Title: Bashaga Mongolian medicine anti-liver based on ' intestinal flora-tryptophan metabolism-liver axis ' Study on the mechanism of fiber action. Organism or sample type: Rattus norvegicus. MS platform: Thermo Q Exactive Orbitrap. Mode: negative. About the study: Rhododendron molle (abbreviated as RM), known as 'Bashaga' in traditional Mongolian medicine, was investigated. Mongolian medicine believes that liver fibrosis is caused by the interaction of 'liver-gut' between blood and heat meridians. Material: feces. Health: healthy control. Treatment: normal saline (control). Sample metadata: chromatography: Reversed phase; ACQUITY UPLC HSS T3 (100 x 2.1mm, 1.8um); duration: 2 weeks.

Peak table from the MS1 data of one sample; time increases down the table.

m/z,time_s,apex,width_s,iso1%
303.0724,112,1.1e5,28,-
102.9475,112,1.1e5,53,-
231.8825,112,1.1e5,23,-
196.8846,112,6.5e4,49,-
162.8926,112,6.2e4,59,-
163.8460,112,6.1e4,25,-
242.8874,112,5.1e4,25,-
142.8749,112,4.0e4,23,-
153.0218,112,3.7e4,15,-
245.9032,112,3.6e4,17,-
291.8839,112,3.5e4,30,-
152.8936,112,3.3e4,15,-
280.8685,112,3.3e4,23,-
173.8704,112,2.9e4,23,-
229.9156,112,2.9e4,44,-
336.8591,112,2.6e4,23,-
316.7788,112,2.5e4,23,-
241.7932,112,2.5e4,21,-
153.8990,112,2.4e4,23,-
165.8936,112,2.4e4,23,-
183.8764,112,2.3e4,17,-
197.9059,112,2.3e4,23,-
185.8922,112,2.1e4,19,-
116.8934,112,1.6e4,19,-
176.8362,114,2.5e5,32,-
207.9182,114,1.5e5,36,-
124.8901,114,1.4e5,30,-
157.8620,114,1.2e5,30,-
224.9085,114,9.9e4,30,-
186.8969,114,8.0e4,32,-
324.8461,114,7.0e4,28,-
189.8655,114,6.7e4,49,-
206.8604,114,6.6e4,25,-
241.9113,114,5.4e4,23,-
261.8750,114,4.7e4,23,-
235.8437,114,4.6e4,32,-
171.8653,114,3.8e4,21,-
286.8967,114,3.7e4,21,-
421.0079,114,3.6e4,23,-
205.9354,114,3.2e4,25,-
200.8583,114,3.0e4,23,-
105.9346,114,2.8e4,43,-
144.8720,114,2.6e4,19,-
268.8127,114,2.6e4,23,-
185.9255,114,2.4e4,17,-
384.0787,114,2.2e4,15,-
187.0354,114,2.2e4,17,-
159.9183,114,2.0e4,17,-
369.8439,114,2.0e4,21,-
346.8433,114,2.0e4,12,-
378.7786,114,1.9e4,19,-
251.8458,116,3.7e5,30,-
483.1358,116,3.2e5,12,22
226.8237,116,2.6e5,32,-
178.8332,116,2.2e5,32,-
234.8556,116,9.1e4,30,-
203.8554,116,8.7e4,32,-
253.8428,116,6.4e4,25,-
177.8440,116,6.3e4,32,-
205.8605,116,5.9e4,46,-
179.8411,116,5.7e4,32,-
214.8920,116,5.4e4,23,-
106.9425,116,4.4e4,38,-
126.0185,116,4.1e4,21,-
245.9709,116,3.8e4,17,-
183.9125,116,3.5e4,45,-
178.9152,116,3.3e4,23,-
228.8208,116,2.8e4,15,-
299.9780,116,2.5e4,12,-
165.8431,116,2.3e4,15,-
263.8768,116,2.3e4,23,-
227.8942,116,2.2e4,17,-
583.0600,116,2.1e4,10,-
218.8682,116,2.0e4,17,-
243.7905,116,2.0e4,17,-
169.8941,116,1.8e4,17,-
131.0703,116,1.7e4,19,-
161.9127,118,3.3e5,30,-
216.8533,118,2.4e5,51,-
146.0449,118,2.1e5,19,-
217.0826,118,2.1e5,11,9
248.9217,118,5.0e4,34,-
160.8918,118,4.7e4,44,-
264.0024,118,4.2e4,12,-
229.0464,118,4.0e4,15,-
247.8536,118,3.7e4,23,-
270.9107,118,3.5e4,12,-
178.9770,118,3.3e4,25,-
303.0053,118,3.0e4,15,-
277.9846,118,3.0e4,10,-
317.0082,118,2.8e4,8,-
164.9264,118,2.8e4,12,-
272.9080,118,2.3e4,12,-
186.8554,118,2.2e4,21,-
173.8624,118,2.0e4,15,-
160.0243,118,2.0e4,11,-
122.8930,121,3.9e5,30,-
174.9553,121,2.9e5,67,-
146.9649,121,2.4e5,32,-
103.9190,121,2.4e5,51,-
262.0021,121,2.3e5,15,-
322.1145,121,2.1e5,23,-
163.0603,121,1.5e5,25,-
240.9019,121,1.5e5,32,-
225.9263,121,1.3e5,30,-
232.8584,121,1.2e5,32,-
173.9254,121,1.1e5,59,-
204.8632,121,1.1e5,23,-
278.9923,121,8.6e4,12,-
260.9942,121,8.3e4,12,-
314.9686,121,8.2e4,21,-
180.8303,121,7.6e4,32,-
104.9268,121,7.2e4,30,-
297.9828,121,6.2e4,12,-
205.8525,121,5.6e4,25,-
123.9009,121,5.6e4,28,-
217.8537,121,4.9e4,49,-
215.9963,121,4.8e4,12,-
233.8795,121,4.6e4,21,-
315.9219,121,4.4e4,12,-
213.8827,121,4.2e4,28,-
304.9842,121,3.9e4,12,-
116.9230,121,3.6e4,47,-
233.9304,121,3.3e4,23,-
321.9302,121,3.1e4,17,-
332.9247,121,3.1e4,8,-
218.0119,121,3.0e4,13,-
207.8318,121,2.8e4,45,-
378.9296,121,2.7e4,10,-
286.9191,121,2.6e4,8,-
240.9364,121,2.6e4,8,-
198.9937,121,2.5e4,11,-
295.8315,121,2.3e4,23,-
179.9103,121,2.2e4,32,-
244.8846,121,2.2e4,19,-
128.0706,123,9.1e4,21,-
146.9604,123,6.4e4,57,-
113.9251,123,6.0e4,49,-
149.9122,123,5.6e4,32,-
182.0452,123,4.8e4,15,-
123.9453,123,3.5e4,43,-
214.8589,123,2.7e4,23,-
188.9325,123,2.3e4,23,-
152.8942,123,2.2e4,8,-
728.2105,125,1.1e5,11,36
244.0462,125,8.6e4,13,-
261.9294,125,7.4e4,11,-
350.1096,125,7.0e4,23,-
337.9945,125,4.7e4,13,-
783.1504,125,4.2e4,8,-
401.1306,125,3.9e4,9,-
228.9667,125,3.4e4,15,-
195.0290,125,2.8e4,9,-
323.0288,125,2.8e4,17,-
236.0233,127,4.5e5,11,-
188.0016,127,4.3e5,8,-
227.9365,127,4.1e5,11,-
665.2149,127,2.4e5,13,28
101.0232,127,2.4e5,11,-
184.0721,127,2.2e5,13,-
140.0819,127,2.0e5,8,-
459.1359,127,2.0e5,11,-
187.1082,127,1.9e5,8,-
209.0121,127,1.7e5,11,-
231.0984,127,1.6e5,11,-
476.1260,127,1.6e5,11,-
244.9392,127,1.5e5,11,-
208.0280,127,1.4e5,11,-
242.0782,127,1.3e5,11,-
217.1190,127,1.3e5,8,-
266.0706,127,1.2e5,8,-
163.0240,127,1.1e5,11,-
200.9491,127,1.0e5,13,-
499.0402,127,9.9e4,11,-
252.0183,127,9.5e4,19,-
306.1131,127,9.4e4,8,-
314.0555,127,9.3e4,8,-
539.1387,127,9.2e4,13,-
262.0570,127,8.9e4,13,-
254.0707,127,8.3e4,8,-
519.1568,127,7.9e4,19,-
163.0062,127,7.9e4,8,-
536.1471,127,7.8e4,13,-
711.2201,127,7.2e4,15,-
264.1453,127,7.1e4,8,-
204.0873,127,7.1e4,15,-
178.0172,127,6.9e4,11,-
462.1108,127,6.8e4,8,-
250.0391,127,6.8e4,13,-
252.9464,127,6.6e4,6,-
262.0934,127,6.5e4,19,-
158.0450,127,6.5e4,15,-
200.9970,127,6.3e4,13,-
306.0498,127,6.1e4,8,-
253.1293,127,6.0e4,8,-
283.9983,127,5.9e4,8,-
388.0458,127,5.9e4,11,-
269.8793,127,5.8e4,11,-
234.0075,127,5.7e4,13,-
233.0124,127,5.6e4,11,-
